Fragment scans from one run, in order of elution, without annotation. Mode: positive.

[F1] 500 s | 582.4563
strong (>30%): 582.4560 315.2845 189.1268 308.2122 177.1145 421.3648 124.0826 463.9117 479.3840 101.0677 285.2294 309.1866 251.1804 385.7912

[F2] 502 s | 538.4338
strong (>30%): 493.4052 283.1768 538.4359 299.2904 520.5212 401.1892 133.0904 377.2222 494.4383
medium (5-30%): 264.2654 401.8305 521.8558 244.8598 493.2500

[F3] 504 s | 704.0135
strong (>30%): 704.0057 184.0719 695.5023 168.1076 275.1973 311.3825 133.0851 539.4629 228.9998 569.2560 629.9515 125.0835 502.8058 89.0587

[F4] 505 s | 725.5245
strong (>30%): 89.0605 267.1738 74.9975 126.1507 240.9376 137.0769 171.1211 378.1765 591.3693 341.3359 453.2993 132.9883 175.0992 253.1314

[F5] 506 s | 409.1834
strong (>30%): 172.1146 293.1466 229.1201 173.1188 240.9068 352.8012 192.0166 337.0013 336.3120 361.8194 116.0483 250.1797
medium (5-30%): 80.9435 184.1841

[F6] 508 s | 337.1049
strong (>30%): 337.1018 151.0914 240.2344 319.2786
medium (5-30%): 111.0870 217.1188 187.0982 241.9104 269.8969
weak (<5%): 202.8559

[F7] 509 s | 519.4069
strong (>30%): 173.1531 214.1572 117.0900 289.2408 115.1093 362.8067 244.1882 328.2528 415.8172 455.1928 232.1842 175.1290 386.3106 269.7108

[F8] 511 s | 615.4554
strong (>30%): 133.0850 606.9651 615.4538 378.2191 609.4106 177.1101 562.9227 607.4440 122.0561 178.1188 254.1445 221.1406 117.0936 139.1467

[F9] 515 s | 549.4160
strong (>30%): 540.9010 417.2316 549.4157 543.8804 89.0612 536.9916 541.8975 133.0843 373.9016 228.1312 124.0806
medium (5-30%): 221.1476 331.2023 541.3935

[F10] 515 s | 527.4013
strong (>30%): 524.8613 524.3652 519.3823
medium (5-30%): 392.7397 99.1167 383.3395 131.0696 525.8596 340.2241 521.3712 102.0695 177.1159 188.1059 393.7427

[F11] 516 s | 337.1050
strong (>30%): 337.1039
medium (5-30%): 109.1014 321.9449 290.2066 133.0777 107.9665 319.8901 187.1229
weak (<5%): 241.7406

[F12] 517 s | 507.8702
strong (>30%): 373.2138 173.1551 115.1089 113.1330 155.0958 362.2267 373.7247 507.8745 370.7431 489.8234 98.1060 188.1031 318.7924 333.2095

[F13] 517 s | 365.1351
strong (>30%): 365.1381 80.9453 268.1202
medium (5-30%): 325.9270 296.8512 332.1581 151.0965 363.1668 184.8835 158.9594 320.8793 305.8716 217.0810 299.0782

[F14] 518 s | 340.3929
strong (>30%): 340.3934
medium (5-30%): 338.2889 321.3149 184.8888 148.9634 132.9859 101.0597 181.1721 216.9286 321.1569 155.1749 254.2806 135.1195 295.8996

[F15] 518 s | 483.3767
strong (>30%): 475.3709 340.7007 340.2092 481.3638 221.1386 188.1003 167.1064 275.1311 221.1859 89.0608 254.1412 300.9442 477.3588 184.8861

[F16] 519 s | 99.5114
strong (>30%): 99.5120 90.5052 97.6772

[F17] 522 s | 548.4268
strong (>30%): 115.1122 173.1543 269.7219 117.0909 214.1559 231.1956
medium (5-30%): 539.9240 272.1992 243.1763 347.2774 185.1347 270.2226 233.1745 159.1374

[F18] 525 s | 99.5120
strong (>30%): 99.5099 98.0055

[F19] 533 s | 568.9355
strong (>30%): 115.1116 173.1528 101.0925 233.1722 117.0903 348.2832 251.1839 548.1550 231.1959 139.0754 203.1735
medium (5-30%): 214.1571 250.2050 115.9670

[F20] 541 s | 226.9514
strong (>30%): 90.9767 158.9631 179.9745 211.1241 109.0994 126.9670
medium (5-30%): 136.9722 211.1646 185.9880 192.1765 164.0345 149.1286
weak (<5%): 217.1719

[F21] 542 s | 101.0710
strong (>30%): 101.0713

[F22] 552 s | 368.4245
strong (>30%): 368.4235
medium (5-30%): 208.9146 185.8932 321.8774 184.8949 252.8769 320.8604 366.4096 202.9016 281.0520 284.8070 190.0057 226.9020 311.1547

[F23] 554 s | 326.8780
strong (>30%): 158.9643 90.9768 308.8862 159.9709 253.1471 293.1840 235.8976 237.1143 176.9824 261.8940 137.1257 247.9428 285.0919 256.8835

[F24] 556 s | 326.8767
strong (>30%): 158.9636 90.9852 275.1971 279.9087 238.1163 243.8778 311.2034 109.0952 166.1236 263.8928 282.8241 296.6798 294.2094 284.8101

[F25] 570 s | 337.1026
strong (>30%): 294.9088 151.0964 200.9916 268.1070 269.8773 208.9085 232.9240 216.8759 335.1862

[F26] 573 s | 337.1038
strong (>30%): 226.9437 198.7967 267.0959 270.9890 90.9787 252.8721 228.9516 304.8053 335.1647 184.8916 197.0767 319.2789
medium (5-30%): 268.9705 270.0017

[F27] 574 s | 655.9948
strong (>30%): 173.1531 115.1117 117.0912 214.1551
medium (5-30%): 243.1794 175.1310 301.7175 249.2150 81.0322 298.7393 301.2274 233.1736 116.1158 269.7212

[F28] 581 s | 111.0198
strong (>30%): 100.0134

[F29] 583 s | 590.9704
strong (>30%): 117.0894 311.3441 233.1823 99.1188 107.9708 588.4266 310.3102 96.9204 370.3725 410.7624 431.0631 185.1108 257.2376 496.7135

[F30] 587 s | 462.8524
strong (>30%): 226.9500 158.9625 415.1247 453.6550 227.9481
medium (5-30%): 242.0003 419.2581 226.9767 127.0655 184.8916 445.3690 183.2084 347.7860 421.4100

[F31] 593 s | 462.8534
strong (>30%): 226.9520 158.9663 258.9845 175.0204 268.9673 284.8438 294.9391 413.8663
medium (5-30%): 256.9617 301.8315 331.0722 90.9781 352.8015 265.2020

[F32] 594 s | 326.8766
strong (>30%): 90.9768 158.9614 208.9174 210.8874 191.0456
medium (5-30%): 208.9576 190.9247 261.8940 222.8627 91.1134 225.1387 184.8944 263.8861 282.8177

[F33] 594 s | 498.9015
strong (>30%): 158.9656 226.9541 90.9750 347.7937 227.9512 101.0958 175.9579 326.9077
medium (5-30%): 294.9364 278.1634 431.9178 159.9661 313.8359 456.8491

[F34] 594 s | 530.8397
strong (>30%): 226.9519 158.9645 362.9221 296.8616 256.9666 173.1530 201.8609 184.8847 294.9338 218.9155 323.8920
medium (5-30%): 465.2107 90.9750 392.9347

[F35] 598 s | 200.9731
strong (>30%): 200.9726 160.9532 177.9551 155.9751 158.9594 101.9421 118.9552 169.9556 137.9639 183.9819 187.9642 159.9887 184.9836 114.9494

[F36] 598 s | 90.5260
strong (>30%): 88.0239 79.0167
medium (5-30%): 79.0925
weak (<5%): 88.8806

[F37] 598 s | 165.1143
strong (>30%): 125.9856 149.0630 148.0865 165.1107 153.0036 135.9945 89.0737 124.0830 119.9685 151.9835 161.9661 137.9628
medium (5-30%): 76.9363 162.0141

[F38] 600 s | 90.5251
strong (>30%): 88.0231 79.0167
medium (5-30%): 87.0044 77.9983 80.9954 88.0447 87.9813 88.0018
weak (<5%): 82.0940 79.1030

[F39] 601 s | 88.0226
strong (>30%): 88.0235 86.0073 77.0025 77.9965

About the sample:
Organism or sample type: Homo sapiens
MS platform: maXis
Treatment: personal products resumed
Material: skin swab, Armpit
Clinical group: healthy
Time: week 8
Method: C18 positive ESI, maXis Q-TOF
Data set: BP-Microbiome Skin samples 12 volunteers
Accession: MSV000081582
